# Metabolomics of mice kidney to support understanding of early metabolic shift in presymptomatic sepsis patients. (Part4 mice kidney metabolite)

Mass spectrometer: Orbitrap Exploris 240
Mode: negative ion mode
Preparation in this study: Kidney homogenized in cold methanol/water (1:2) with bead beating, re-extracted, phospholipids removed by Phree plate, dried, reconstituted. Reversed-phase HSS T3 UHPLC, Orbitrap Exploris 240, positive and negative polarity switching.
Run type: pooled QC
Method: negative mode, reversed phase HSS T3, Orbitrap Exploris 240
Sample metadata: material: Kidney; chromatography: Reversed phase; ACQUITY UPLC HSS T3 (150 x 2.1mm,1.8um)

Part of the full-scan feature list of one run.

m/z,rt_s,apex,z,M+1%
138.907,382,7.0e4,-,-
505.192,382,6.6e4,-,-
427.174,382,6.3e4,-,-
769.412,382,6.0e4,1,41
457.192,382,5.6e4,-,-
595.271,383,2.8e5,1,28
517.255,383,2.4e5,-,-
485.223,383,2.0e5,-,-
408.063,383,2.0e5,-,-
317.126,383,1.9e5,-,-
402.178,383,1.8e5,-,-
121.029,383,1.2e5,-,-
487.202,383,1.2e5,-,-
845.439,383,1.1e5,2,83
407.207,383,1.1e5,-,-
689.338,383,1.1e5,1,34
398.034,383,1.1e5,-,-
260.104,383,9.0e4,-,-
691.392,383,8.3e4,-,-
434.226,383,6.8e4,-,-
259.130,383,6.3e4,-,-
540.262,383,6.2e4,-,-
969.465,383,6.1e4,1,66
805.401,383,5.6e4,-,-
327.135,383,2.2e5,-,-
478.181,383,2.2e5,1,24
401.204,383,1.5e5,-,-
331.141,383,1.4e5,-,-
447.224,383,9.1e4,-,-
561.217,383,8.0e4,-,-
803.868,383,6.5e4,-,-
409.186,383,6.5e4,-,-
499.202,383,6.2e4,-,-
371.230,383,5.9e4,-,-
449.205,383,5.3e4,-,-
376.209,384,1.4e5,-,-
330.204,384,1.4e5,-,-
368.177,384,1.1e5,-,-
393.199,384,1.0e5,-,-
431.215,384,9.3e4,-,-
293.114,384,7.2e4,-,-
619.274,385,4.2e5,1,36
274.120,385,2.3e5,-,-
685.320,385,2.2e5,2,73
627.803,385,1.9e5,2,64
913.436,385,1.4e5,2,79
344.219,385,1.3e5,-,-
486.223,385,7.3e4,-,-
524.249,385,3.7e5,1,21
602.266,385,3.4e5,1,23
300.193,385,3.2e5,1,14
304.130,385,2.6e5,-,-
488.273,385,1.7e5,-,-
414.186,385,1.6e5,1,20
391.116,385,1.5e5,-,-
699.405,385,1.5e5,-,-
336.170,385,1.3e5,-,-
551.269,385,1.3e5,-,-
406.050,385,1.2e5,-,-
547.255,385,1.2e5,-,-
277.123,385,1.1e5,-,-
334.177,385,1.1e5,-,-
358.198,385,9.8e4,-,-
396.021,385,7.5e4,-,-
556.260,385,6.6e4,-,-
614.317,385,6.0e4,-,-
214.108,386,7.9e4,-,-
817.495,386,6.9e4,-,-
558.219,386,6.4e4,-,-
519.208,386,6.3e4,-,-
510.288,386,6.0e4,-,-
576.265,386,5.9e4,-,-
460.192,387,2.2e5,-,-
508.292,387,2.0e5,-,-
134.061,387,1.5e5,-,-
586.307,387,1.5e5,1,39
438.073,387,1.5e5,-,-
360.178,387,1.4e5,-,-
407.143,387,1.3e5,-,-
346.198,387,1.3e5,-,-
382.175,387,1.3e5,-,-
527.320,387,1.1e5,-,-
428.044,387,1.0e5,-,-
689.411,387,9.6e4,-,-
955.962,387,8.7e4,2,73
518.320,387,8.4e4,-,-
361.138,387,7.1e4,-,-
945.499,387,6.7e4,2,127
486.293,387,6.3e4,-,-
246.038,387,5.9e4,-,-
405.214,387,5.5e4,-,-
765.932,387,4.1e5,2,85
331.036,387,3.7e5,-,-
278.125,387,2.0e5,-,-
270.093,387,1.9e5,-,-
158.082,387,1.9e5,-,-
356.984,387,1.8e5,-,-
321.007,387,1.6e5,-,-
213.964,387,1.4e5,-,-
358.981,387,1.1e5,-,-
788.937,387,8.5e4,-,-
346.112,387,7.3e4,-,-
332.125,388,1.9e5,-,-
314.209,388,1.7e5,-,-
330.204,388,1.2e5,-,-
504.127,388,9.6e4,-,-
543.279,388,9.1e4,-,-
392.183,388,7.4e4,-,-
692.327,388,7.4e4,-,-
258.135,388,7.3e4,-,-
586.270,389,2.7e5,1,30
390.134,389,2.0e5,-,-
508.255,389,1.6e5,-,-
848.416,389,1.6e5,2,87
436.134,389,1.3e5,-,-
476.169,389,8.7e4,-,-
230.103,389,6.8e4,-,-
429.199,389,6.1e4,-,-
378.065,389,3.1e5,-,-
890.977,389,1.9e5,2,98
357.214,389,1.7e5,1,19
898.501,389,1.3e5,1,62
357.164,389,8.6e4,-,-
428.252,389,7.7e4,-,-
472.278,389,6.0e4,-,-
396.021,390,2.2e5,-,-
446.158,390,1.3e5,-,-
375.170,390,9.8e4,-,-
406.050,391,4.0e5,1,18
516.315,391,3.2e5,-,-
375.120,391,2.6e5,-,-
644.305,391,1.8e5,-,-
506.287,391,1.6e5,-,-
470.310,391,1.3e5,-,-
271.166,391,1.0e5,-,-
681.839,391,9.5e4,2,65
112.988,391,8.2e4,-,-
507.318,391,6.7e4,-,-
189.113,391,6.4e4,-,-
257.049,391,5.8e4,-,-
499.239,391,4.0e5,1,23
421.223,391,2.0e5,1,25
649.394,391,1.8e5,-,-
151.040,391,1.5e5,-,-
307.130,391,1.3e5,-,-
216.124,391,1.2e5,-,-
318.109,391,1.1e5,-,-
448.242,391,1.0e5,-,-
431.251,391,8.7e4,-,-
389.012,391,8.5e4,-,-
399.115,391,8.5e4,-,-
392.219,391,6.9e4,-,-
362.057,391,6.4e4,-,-
377.133,392,3.3e5,-,-
816.426,392,2.2e5,-,-
363.065,392,2.1e5,-,-
331.128,392,2.0e5,-,-
364.188,392,2.0e5,1,16
388.005,392,1.9e5,-,-
743.912,392,1.6e5,2,68
390.170,392,1.2e5,-,-
353.036,392,1.2e5,-,-
465.201,392,1.1e5,-,-
443.251,392,1.1e5,-,-
365.065,392,1.0e5,-,-
390.002,392,8.8e4,-,-
404.068,392,8.1e4,-,-
865.910,392,7.6e4,2,100
547.237,392,7.2e4,-,-
843.912,392,7.2e4,-,-
392.068,392,7.1e4,-,-
522.212,392,5.4e4,-,-
295.112,393,4.2e5,-,-
188.093,393,3.5e5,-,-
599.274,393,3.4e5,2,48
358.198,393,2.9e5,-,-
489.236,393,1.8e5,-,-
598.235,393,1.7e5,-,-
520.219,393,1.2e5,-,-
478.181,393,1.1e5,-,-
645.337,393,9.8e4,-,-
433.133,393,9.5e4,-,-
484.241,393,7.7e4,-,-
189.077,393,6.8e4,-,-
137.024,393,6.3e4,-,-
542.245,393,6.2e4,-,-
482.262,393,6.0e4,-,-
528.229,393,5.9e4,-,-
378.203,393,5.4e4,-,-
385.246,393,4.1e5,1,19
577.249,393,1.9e5,-,-
415.154,393,1.2e5,-,-
457.192,393,1.2e5,-,-
867.920,393,1.1e5,-,-
403.200,393,1.0e5,-,-
379.161,393,7.0e4,-,-
784.818,394,2.0e5,2,76
780.916,394,9.3e4,2,79
725.433,394,5.8e4,-,-
345.157,394,5.5e4,-,-
